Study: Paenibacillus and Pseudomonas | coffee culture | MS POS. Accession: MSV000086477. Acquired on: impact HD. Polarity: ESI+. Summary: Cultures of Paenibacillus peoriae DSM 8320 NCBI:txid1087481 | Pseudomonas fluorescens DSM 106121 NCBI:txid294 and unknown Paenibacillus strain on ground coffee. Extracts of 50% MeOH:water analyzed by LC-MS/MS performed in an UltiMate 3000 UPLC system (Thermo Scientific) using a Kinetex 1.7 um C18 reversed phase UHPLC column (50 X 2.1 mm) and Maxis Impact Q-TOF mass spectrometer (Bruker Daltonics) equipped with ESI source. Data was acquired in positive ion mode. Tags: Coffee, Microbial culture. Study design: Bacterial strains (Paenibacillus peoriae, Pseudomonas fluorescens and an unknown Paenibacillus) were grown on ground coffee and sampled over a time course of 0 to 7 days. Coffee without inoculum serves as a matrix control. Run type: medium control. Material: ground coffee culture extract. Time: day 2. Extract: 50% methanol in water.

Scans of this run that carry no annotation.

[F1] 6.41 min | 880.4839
mz,intensity
86.048,2
104.064,4
195.062,3
283.979,5
286.982,3
289.969,2
303.971,4
305.964,100
306.967,13
307.960,3
575.506,5
599.511,2
624.233,3
737.453,3
745.478,4
780.559,3
781.564,4
796.491,2
877.487,2
878.504,2
880.483,37

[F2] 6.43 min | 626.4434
mz,intensity
120.944,3
136.038,4
147.084,3
160.043,4
163.006,3
184.861,9
195.061,4
242.821,4
308.186,5
324.180,3
326.198,4
327.191,3
346.778,5
393.957,4
478.973,3
541.006,8
559.021,4
580.434,100
581.442,40
582.446,8
622.024,3
623.036,58
624.035,14
626.440,78

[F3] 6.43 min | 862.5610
mz,intensity
146.947,31
195.061,9
239.214,3
265.960,3
267.983,3
281.970,3
282.999,4
283.980,10
284.978,3
478.320,3
575.502,10
576.510,8
579.270,2
597.487,24
598.492,11
599.498,6
721.480,41
722.489,18
723.485,5
743.477,2
780.558,100
781.557,41
782.559,9
783.560,2
804.557,8
806.568,2
860.551,3

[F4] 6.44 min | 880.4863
mz,intensity
104.064,2
146.946,3
267.985,3
281.969,2
283.979,6
284.983,3
303.972,7
305.963,100
306.966,25
307.970,4
575.499,2
601.521,3
621.489,3
721.488,4
778.538,2
780.556,3
781.568,2
804.551,3
878.484,3
880.488,38

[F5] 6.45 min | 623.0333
mz,intensity
107.926,5
124.038,4
184.861,5
195.061,9
204.949,5
329.946,7
331.943,8
351.945,16
353.942,6
393.961,13
413.968,10
415.960,8
416.956,6
455.985,25
457.976,5
475.986,23
477.990,23
540.003,98
540.995,6
558.012,29
558.999,5
580.431,27
621.417,6
623.033,100

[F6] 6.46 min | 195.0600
mz,intensity
83.012,6
108.997,3
110.029,26
123.003,13
138.030,100
139.033,6
195.060,30

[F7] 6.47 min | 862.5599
mz,intensity
86.051,4
146.946,33
195.061,3
267.984,5
268.989,2
281.962,3
283.000,6
283.980,9
346.777,2
519.774,3
575.494,14
576.502,8
597.484,25
598.489,15
721.484,34
722.484,16
723.482,3
745.475,4
780.558,100
781.557,40
782.563,12
804.541,5
805.559,4
806.585,5
860.578,2
862.561,4

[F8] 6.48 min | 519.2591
mz,intensity
104.948,3
134.965,5
184.859,16
195.060,3
196.061,5
231.035,3
346.778,3
399.053,5
517.341,3
519.258,100

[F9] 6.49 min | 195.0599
mz,intensity
83.012,7
108.998,4
110.029,26
123.003,15
138.030,100
139.033,8
195.060,26

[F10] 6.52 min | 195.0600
mz,intensity
83.013,6
108.997,3
110.029,24
123.003,13
138.029,100
139.033,6
195.060,26

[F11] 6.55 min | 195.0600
mz,intensity
68.994,2
83.012,7
108.997,3
110.029,24
123.004,13
138.029,100
139.033,5
195.060,27

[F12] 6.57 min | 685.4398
mz,intensity
184.856,1
195.064,2
301.151,1
337.090,1
519.257,7
683.446,3
685.438,100

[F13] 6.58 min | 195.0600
mz,intensity
83.012,6
108.997,4
110.030,26
123.003,13
138.030,100
139.032,5
195.060,29

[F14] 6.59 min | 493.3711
mz,intensity
104.947,6
123.002,5
184.861,9
193.059,6
195.060,23
211.030,5
266.873,7
267.108,6
307.134,5
329.230,22
363.164,6
441.207,6
491.283,7
493.373,100

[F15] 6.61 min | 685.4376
mz,intensity
160.006,2
160.988,2
184.046,2
184.858,3
195.060,5
301.122,1
519.258,7
520.265,3
685.436,100

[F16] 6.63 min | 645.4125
mz,intensity
100.069,5
184.859,22
195.060,13
346.782,6
642.425,34
642.498,5
642.924,28
643.453,8
643.605,7
645.413,100

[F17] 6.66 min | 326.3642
mz,intensity
90.044,2
104.949,6
184.177,2
184.860,29
185.861,2
186.192,33
186.966,3
187.197,4
283.245,13
284.250,5
326.364,100

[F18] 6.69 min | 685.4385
mz,intensity
184.860,2
195.061,3
519.253,6
607.388,2
682.431,2
682.507,1
683.492,1
685.437,100

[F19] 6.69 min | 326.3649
mz,intensity
85.058,2
160.985,8
182.869,2
184.176,7
184.859,33
185.859,4
186.192,26
187.200,4
266.122,2
283.243,8
326.363,100

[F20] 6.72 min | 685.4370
mz,intensity
123.000,1
184.859,2
195.058,2
217.073,1
341.195,1
519.261,4
683.410,2
685.437,100

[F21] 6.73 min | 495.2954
mz,intensity
121.022,1
184.860,7
195.064,2
301.117,1
413.254,3
414.266,3
493.253,2
493.366,5
495.295,100

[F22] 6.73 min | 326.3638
mz,intensity
80.898,2
104.948,2
138.030,2
160.985,5
176.038,2
184.176,2
184.859,22
185.865,2
186.193,19
187.197,3
283.244,7
326.365,100

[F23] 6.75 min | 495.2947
mz,intensity
123.002,6
184.860,17
195.062,8
266.872,5
309.080,4
413.265,5
495.294,100

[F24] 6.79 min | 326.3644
mz,intensity
72.030,3
160.984,5
162.963,3
182.865,3
184.180,3
184.860,32
185.860,4
186.192,24
187.197,2
283.245,16
284.250,2
324.311,2
326.365,100

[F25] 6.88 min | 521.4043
mz,intensity
184.860,4
186.965,1
195.060,2
335.171,1
459.238,1
519.258,51
521.405,100

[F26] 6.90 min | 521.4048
mz,intensity
100.065,1
184.861,2
185.862,1
195.059,1
519.256,25
519.408,1
521.404,100

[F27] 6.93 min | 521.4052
mz,intensity
184.863,3
195.058,2
519.258,62
521.405,100

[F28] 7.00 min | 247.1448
mz,intensity
83.011,8
98.055,6
107.015,9
124.047,100
125.050,9
148.052,25
165.081,9
184.861,16
218.093,5

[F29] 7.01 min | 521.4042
mz,intensity
104.953,2
179.079,2
184.859,8
195.058,2
262.845,3
519.259,100
519.338,2
521.402,26

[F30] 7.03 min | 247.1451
mz,intensity
107.017,13
124.048,100
125.053,10
136.077,5
148.052,38
149.053,7
160.074,5
184.862,16

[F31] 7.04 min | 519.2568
mz,intensity
104.948,3
107.925,2
134.966,2
163.011,2
173.046,2
176.032,2
184.860,11
186.970,2
200.837,2
200.945,2
381.040,2
399.067,2
517.360,4
517.420,2
519.259,100

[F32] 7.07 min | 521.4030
mz,intensity
134.966,3
182.867,2
184.861,9
195.053,2
237.085,2
337.090,2
518.386,2
519.257,100
519.347,2
521.404,31

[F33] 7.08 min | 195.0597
mz,intensity
68.993,2
83.012,5
108.997,4
110.029,25
123.003,11
138.029,100
139.033,5
195.061,28

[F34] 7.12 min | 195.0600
mz,intensity
68.993,2
83.012,7
108.996,4
110.029,23
123.003,18
138.030,100
139.033,6
195.060,32

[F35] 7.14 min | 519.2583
mz,intensity
104.950,2
107.928,2
134.964,2
160.987,2
173.047,2
184.859,14
185.858,4
186.968,3
399.063,2
517.360,3
517.446,4
519.257,100

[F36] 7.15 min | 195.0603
mz,intensity
83.012,7
108.998,3
110.029,22
123.003,12
138.030,100
139.033,5
195.060,23

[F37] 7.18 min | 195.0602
mz,intensity
83.012,8
108.998,3
110.030,25
123.003,16
138.030,100
139.033,5
195.060,29

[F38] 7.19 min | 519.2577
mz,intensity
104.950,3
120.947,3
160.985,2
183.026,2
184.859,12
185.860,3
195.059,2
293.115,2
321.132,2
399.057,2
457.247,2
516.411,2
517.283,2
517.371,4
519.258,100

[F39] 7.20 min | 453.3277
mz,intensity
104.949,10
160.990,3
184.861,11
186.966,6
188.016,19
189.020,2
195.061,2
451.224,2
451.290,3
453.328,100

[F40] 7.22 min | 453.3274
mz,intensity
104.950,4
134.966,2
184.861,5
186.968,4
188.016,16
189.019,3
451.257,2
453.328,100
